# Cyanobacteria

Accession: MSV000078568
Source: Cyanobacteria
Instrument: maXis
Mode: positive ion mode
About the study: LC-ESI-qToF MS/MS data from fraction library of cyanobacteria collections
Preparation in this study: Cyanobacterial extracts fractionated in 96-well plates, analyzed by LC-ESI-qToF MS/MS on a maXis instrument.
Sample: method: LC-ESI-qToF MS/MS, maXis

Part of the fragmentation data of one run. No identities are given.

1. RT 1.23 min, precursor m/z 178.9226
47.988, 6; 98.995, 7; 99.986, 10; 101.003, 100; 101.026, 8; 102.007, 6; 102.997, 7; 107.000, 7; 116.005, 6; 117.004, 7
118.002, 7; 119.014, 5; 119.083, 8; 128.952, 6; 132.009, 6; 133.978, 6; 134.959, 10; 137.000, 7; 137.058, 5; 139.001, 5
139.976, 6; 140.991, 6; 141.052, 6; 146.009, 9; 147.009, 6; 161.135, 6; 162.971, 12; 169.927, 6

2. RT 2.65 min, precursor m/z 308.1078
136.971, 54; 139.041, 60; 154.986, 56; 168.910, 56; 174.045, 54; 191.181, 48; 193.967, 46; 195.134, 50; 196.137, 52; 197.150, 69
201.058, 70; 201.106, 48; 213.937, 51; 214.913, 59; 214.985, 64; 233.138, 46; 251.075, 62; 266.160, 57; 266.986, 46; 272.009, 55
272.137, 54; 290.141, 81; 292.150, 94; 303.149, 49; 304.941, 46; 305.150, 56; 306.127, 51; 308.111, 100

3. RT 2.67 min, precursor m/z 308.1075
97.996, 23; 101.003, 23; 134.983, 27; 135.012, 22; 135.116, 23; 140.139, 22; 141.975, 22; 150.050, 31; 151.088, 23; 154.981, 24
167.110, 30; 209.990, 29; 212.858, 24; 220.102, 27; 230.075, 45; 230.955, 30; 233.095, 24; 245.009, 21; 246.172, 24; 249.102, 25
266.981, 31; 272.899, 25; 273.198, 22; 288.059, 29; 289.070, 47; 289.138, 22; 292.151, 100; 308.107, 31

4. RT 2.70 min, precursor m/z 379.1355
119.018, 54; 144.100, 75; 149.089, 47; 179.068, 52; 186.087, 62; 186.120, 59; 189.055, 60; 207.000, 56; 207.061, 56; 210.081, 74
217.123, 51; 241.004, 47; 244.996, 55; 252.082, 88; 259.073, 76; 273.139, 59; 279.146, 49; 281.956, 51; 286.097, 53; 294.124, 58
295.068, 48; 302.126, 51; 311.013, 61; 321.293, 48; 361.170, 81; 363.195, 47; 377.165, 100; 377.198, 53

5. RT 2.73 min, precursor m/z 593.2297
209.971, 5; 218.889, 5; 280.151, 4; 290.132, 4; 302.133, 4; 305.137, 9; 305.215, 4; 306.121, 7; 306.228, 4; 308.145, 100
308.190, 5; 309.149, 20; 310.161, 16; 311.160, 10; 312.144, 4; 338.164, 4; 347.247, 4; 366.193, 4; 388.006, 5; 390.943, 4
391.199, 4; 395.001, 4; 416.997, 4; 440.967, 4; 461.229, 5; 468.035, 5; 480.859, 4; 549.156, 4

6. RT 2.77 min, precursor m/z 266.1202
96.044, 14; 97.064, 39; 107.091, 15; 115.038, 14; 144.074, 15; 152.072, 56; 162.050, 18; 167.109, 20; 168.956, 16; 180.066, 100
180.102, 25; 181.088, 23; 183.100, 18; 185.118, 22; 193.070, 16; 194.092, 23; 195.102, 18; 197.016, 15; 207.100, 27; 212.061, 15
212.092, 20; 221.119, 18; 225.115, 14; 236.133, 16; 240.128, 15; 248.143, 60; 254.225, 17; 264.111, 18

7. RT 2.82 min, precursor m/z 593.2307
292.150, 3; 306.128, 3; 308.145, 100; 309.149, 19; 310.159, 20

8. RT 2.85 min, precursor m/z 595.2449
127.111, 4; 148.126, 4; 256.036, 4; 274.139, 4; 292.150, 11; 294.159, 4; 295.150, 4; 296.066, 4; 305.125, 4; 305.214, 6
306.131, 6; 306.167, 7; 306.214, 6; 307.138, 5; 308.146, 61; 308.227, 4; 309.152, 10; 310.102, 7; 310.162, 100; 311.161, 20
312.168, 5; 324.175, 4; 393.161, 4; 432.071, 4; 458.000, 4; 477.183, 4; 578.206, 4; 580.083, 4

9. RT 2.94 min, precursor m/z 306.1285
95.046, 47; 111.116, 46; 120.056, 38; 133.072, 40; 135.002, 41; 137.003, 44; 137.058, 44; 149.094, 67; 150.096, 44; 165.091, 53
173.096, 39; 174.094, 43; 192.021, 40; 199.085, 39; 203.137, 40; 206.117, 49; 216.965, 42; 233.155, 44; 243.795, 42; 260.121, 42
262.901, 45; 268.153, 40; 271.172, 65; 274.103, 43; 281.161, 50; 287.197, 44; 304.154, 100; 306.127, 82

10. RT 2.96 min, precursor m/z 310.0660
105.000, 28; 109.100, 86; 123.079, 37; 133.980, 30; 136.976, 28; 139.093, 32; 151.036, 37; 153.087, 29; 158.101, 29; 159.078, 30
169.990, 40; 178.089, 29; 181.090, 45; 205.010, 29; 206.132, 33; 209.213, 34; 217.158, 33; 231.155, 29; 233.156, 39; 237.100, 35
251.043, 34; 263.154, 34; 265.028, 30; 275.214, 29; 286.060, 31; 291.160, 35; 308.144, 100; 308.173, 84

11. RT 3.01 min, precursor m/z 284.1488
73.018, 6; 103.073, 16; 119.084, 8; 123.078, 10; 136.109, 12; 145.034, 7; 149.093, 16; 150.091, 6; 159.070, 11; 161.097, 6
164.105, 100; 165.108, 18; 166.115, 6; 174.090, 9; 174.115, 6; 175.090, 9; 183.108, 6; 189.038, 6; 192.101, 63; 192.138, 9
193.105, 7; 206.108, 7; 207.123, 6; 220.130, 18; 237.127, 7; 238.141, 15; 268.182, 6; 270.109, 7

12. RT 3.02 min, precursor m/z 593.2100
146.120, 3; 177.089, 3; 181.086, 3; 224.142, 3; 256.172, 3; 262.166, 3; 301.147, 3; 306.011, 3; 306.167, 35; 306.238, 4
307.168, 10; 308.146, 5; 308.176, 6; 309.186, 3; 310.103, 100; 311.106, 7; 313.135, 3; 331.092, 3; 359.152, 3; 369.949, 3
404.276, 3; 430.273, 3; 468.245, 3; 495.093, 3; 511.074, 3; 515.270, 3; 528.218, 3; 591.279, 3

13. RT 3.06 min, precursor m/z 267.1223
65.994, 54; 121.069, 67; 123.114, 100; 129.996, 54; 135.097, 57; 136.073, 56; 152.006, 67; 153.127, 56; 170.062, 72; 180.079, 63
187.064, 63; 190.030, 60; 190.098, 72; 192.109, 57; 201.032, 57; 207.078, 55; 216.066, 62; 218.098, 60; 229.093, 61; 231.103, 56
239.148, 65; 247.128, 66; 247.149, 68; 249.146, 66; 252.012, 56; 253.078, 57; 260.099, 56; 265.177, 100

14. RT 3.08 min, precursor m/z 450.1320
133.024, 79; 145.114, 66; 153.023, 79; 159.083, 84; 183.084, 88; 204.150, 68; 227.101, 68; 236.993, 66; 237.076, 85; 242.049, 100
289.110, 66; 289.147, 72; 301.100, 85; 313.206, 87; 323.083, 82; 336.148, 68; 344.103, 74; 353.171, 71; 362.070, 72; 373.206, 78
374.887, 69; 384.198, 72; 385.177, 68; 406.163, 75; 411.183, 75; 411.215, 78; 431.212, 71; 448.288, 69

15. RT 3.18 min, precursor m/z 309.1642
107.082, 39; 119.947, 37; 132.080, 45; 135.044, 47; 141.125, 38; 151.129, 37; 162.093, 46; 174.142, 36; 177.090, 44; 178.076, 36
179.151, 41; 193.120, 37; 217.161, 36; 222.150, 37; 233.146, 36; 234.034, 39; 242.156, 36; 248.971, 37; 257.123, 35; 265.111, 37
266.121, 34; 273.181, 45; 275.274, 39; 286.077, 38; 288.147, 40; 291.156, 38; 307.147, 63; 307.188, 100

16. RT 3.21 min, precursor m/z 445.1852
121.104, 48; 128.066, 49; 176.082, 65; 188.079, 50; 190.087, 53; 219.018, 52; 224.115, 46; 233.128, 49; 239.136, 47; 241.159, 60
253.131, 55; 270.128, 53; 279.083, 50; 296.128, 46; 301.922, 57; 306.134, 48; 311.209, 46; 329.159, 56; 347.183, 65; 376.090, 48
383.219, 48; 411.280, 48; 412.209, 47; 415.232, 57; 426.263, 69; 427.291, 47; 432.087, 51; 443.237, 100

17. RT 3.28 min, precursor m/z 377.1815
95.083, 20; 103.052, 18; 105.037, 21; 123.085, 23; 133.102, 22; 175.115, 23; 199.152, 19; 211.103, 19; 228.125, 19; 230.161, 19
231.091, 19; 240.967, 23; 247.128, 19; 251.066, 20; 252.101, 21; 271.212, 22; 292.149, 20; 293.174, 22; 297.187, 21; 313.205, 38
317.208, 30; 318.211, 21; 335.175, 19; 339.092, 21; 353.164, 20; 374.226, 18; 375.093, 62; 375.210, 100

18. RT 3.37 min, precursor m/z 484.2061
107.082, 9; 160.053, 11; 163.032, 10; 174.068, 10; 215.134, 10; 238.137, 14; 251.056, 10; 267.190, 10; 270.102, 10; 279.163, 9
289.168, 11; 322.193, 10; 325.211, 9; 326.162, 11; 335.175, 11; 386.017, 11; 401.246, 18; 403.258, 10; 406.312, 9; 427.850, 10
436.208, 10; 440.219, 9; 467.268, 17; 469.259, 9; 477.227, 9; 481.186, 10; 481.263, 12; 482.249, 100

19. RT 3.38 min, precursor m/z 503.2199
109.101, 44; 117.090, 42; 191.145, 36; 197.111, 63; 198.050, 44; 215.128, 35; 221.158, 38; 222.092, 35; 223.115, 38; 255.165, 42
257.136, 42; 271.112, 56; 272.130, 36; 279.971, 41; 288.083, 39; 301.000, 38; 329.152, 100; 330.163, 42; 334.352, 35; 337.126, 45
363.195, 44; 384.093, 43; 477.483, 37; 482.234, 43; 485.004, 35; 488.261, 36; 500.283, 44; 501.319, 46

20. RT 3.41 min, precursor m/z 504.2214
121.065, 35; 145.100, 32; 153.070, 38; 175.031, 36; 213.157, 32; 219.116, 35; 241.128, 38; 255.153, 72; 271.120, 44; 315.188, 32
329.157, 100; 345.200, 36; 346.792, 40; 359.674, 35; 362.187, 44; 365.196, 32; 387.202, 45; 390.082, 33; 392.195, 38; 415.220, 35
418.238, 38; 422.030, 33; 422.252, 57; 426.263, 33; 454.108, 34; 468.078, 34; 469.185, 32; 492.663, 35

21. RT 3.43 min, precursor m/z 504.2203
157.087, 61; 161.059, 57; 187.156, 82; 189.951, 57; 197.111, 64; 228.170, 48; 239.118, 53; 241.153, 48; 255.153, 70; 259.093, 55
271.117, 57; 290.096, 58; 326.177, 66; 329.187, 54; 337.097, 48; 361.151, 59; 375.223, 69; 376.137, 72; 387.207, 100; 388.406, 58
399.288, 57; 403.918, 61; 412.137, 51; 417.108, 53; 419.248, 51; 452.253, 60; 458.137, 54; 502.180, 51

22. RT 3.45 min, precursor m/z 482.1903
107.974, 71; 129.070, 78; 144.079, 68; 160.119, 58; 202.083, 62; 234.135, 62; 235.107, 65; 250.102, 58; 251.173, 57; 301.138, 61
307.150, 86; 333.196, 75; 339.157, 61; 351.980, 64; 354.186, 62; 403.250, 80; 406.954, 69; 411.115, 64; 431.245, 75; 431.294, 66
436.201, 57; 441.080, 58; 463.247, 57; 466.260, 71; 468.251, 71; 478.189, 57; 479.137, 71; 480.231, 100

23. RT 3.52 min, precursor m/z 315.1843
124.023, 52; 134.082, 47; 139.135, 47; 147.077, 37; 149.101, 39; 153.125, 35; 155.138, 38; 163.068, 45; 185.133, 40; 189.170, 42
195.116, 43; 197.061, 47; 222.231, 45; 227.182, 37; 237.892, 36; 243.153, 44; 245.226, 52; 249.187, 40; 249.929, 41; 253.892, 48
263.131, 36; 263.236, 84; 264.245, 44; 271.055, 42; 278.897, 37; 282.136, 37; 288.140, 40; 313.207, 100

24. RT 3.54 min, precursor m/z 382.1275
118.084, 48; 137.061, 46; 139.072, 49; 141.902, 43; 155.088, 46; 161.100, 58; 171.115, 40; 199.102, 49; 209.116, 40; 217.156, 49
221.014, 46; 243.945, 41; 250.121, 48; 259.057, 49; 266.131, 42; 295.157, 66; 299.197, 43; 300.203, 44; 320.157, 41; 340.008, 46
342.209, 42; 348.075, 43; 351.223, 44; 367.214, 48; 367.264, 43; 379.241, 100; 380.151, 50; 380.248, 94

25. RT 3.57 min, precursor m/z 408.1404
105.074, 52; 126.095, 82; 132.065, 61; 133.985, 56; 150.092, 67; 183.130, 56; 210.118, 68; 213.161, 57; 225.088, 51; 240.159, 51
264.123, 57; 264.188, 54; 282.906, 54; 301.177, 51; 329.170, 58; 332.101, 54; 333.189, 51; 338.263, 100; 340.093, 56; 341.650, 68
352.873, 51; 381.198, 61; 394.018, 65; 394.221, 52; 397.200, 56; 405.201, 56; 405.231, 49; 406.325, 56

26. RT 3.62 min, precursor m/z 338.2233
121.089, 69; 124.085, 68; 183.076, 88; 187.107, 66; 189.162, 91; 193.114, 63; 219.175, 65; 229.108, 66; 240.236, 95; 246.087, 80
258.104, 88; 258.276, 63; 259.948, 74; 265.220, 77; 267.080, 74; 269.103, 69; 295.239, 66; 296.104, 100; 296.958, 65; 299.121, 71
299.996, 77; 300.145, 68; 300.172, 80; 305.244, 65; 310.936, 92; 321.126, 66; 332.278, 66; 336.248, 65

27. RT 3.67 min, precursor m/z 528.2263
123.088, 86; 129.005, 100; 139.109, 64; 153.043, 92; 167.035, 71; 184.138, 71; 202.160, 65; 224.071, 86; 239.167, 84; 257.982, 70
265.106, 78; 314.250, 90; 330.919, 60; 357.233, 64; 360.192, 62; 374.229, 68; 387.246, 70; 424.897, 70; 441.791, 65; 452.287, 64
453.252, 60; 456.664, 78; 472.289, 75; 475.482, 70; 485.118, 64; 485.267, 64; 496.264, 75; 525.292, 73

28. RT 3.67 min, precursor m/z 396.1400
145.100, 95; 151.110, 63; 207.118, 68; 208.914, 83; 212.087, 61; 215.070, 100; 219.181, 68; 221.114, 92; 258.136, 100; 259.051, 88
267.174, 68; 273.141, 58; 289.158, 70; 298.186, 59; 301.128, 90; 301.162, 61; 305.890, 75; 314.190, 61; 315.235, 85; 364.026, 76
370.911, 93; 375.198, 98; 377.176, 90; 378.882, 66; 381.224, 68; 393.208, 76; 393.272, 73; 394.208, 73

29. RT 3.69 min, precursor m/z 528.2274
123.119, 60; 129.066, 54; 143.084, 61; 170.104, 44; 184.132, 100; 207.118, 43; 212.087, 41; 238.226, 63; 244.212, 39; 279.076, 43
297.187, 52; 317.202, 44; 324.185, 51; 337.897, 62; 342.172, 48; 350.004, 40; 360.187, 79; 363.134, 46; 371.969, 43; 402.084, 56
421.262, 47; 438.205, 39; 444.286, 40; 456.264, 40; 498.305, 48; 508.254, 41; 511.318, 53; 526.278, 60

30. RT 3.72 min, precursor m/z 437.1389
131.085, 51; 135.047, 70; 146.101, 57; 156.093, 50; 159.003, 51; 166.041, 61; 184.052, 47; 197.007, 57; 202.041, 58; 225.108, 50
229.108, 48; 239.096, 58; 254.073, 48; 257.190, 55; 265.184, 53; 284.135, 49; 293.102, 59; 305.188, 49; 309.205, 45; 311.196, 45
312.197, 66; 360.947, 51; 362.131, 50; 379.146, 50; 379.180, 58; 406.209, 100; 408.210, 46; 419.260, 54
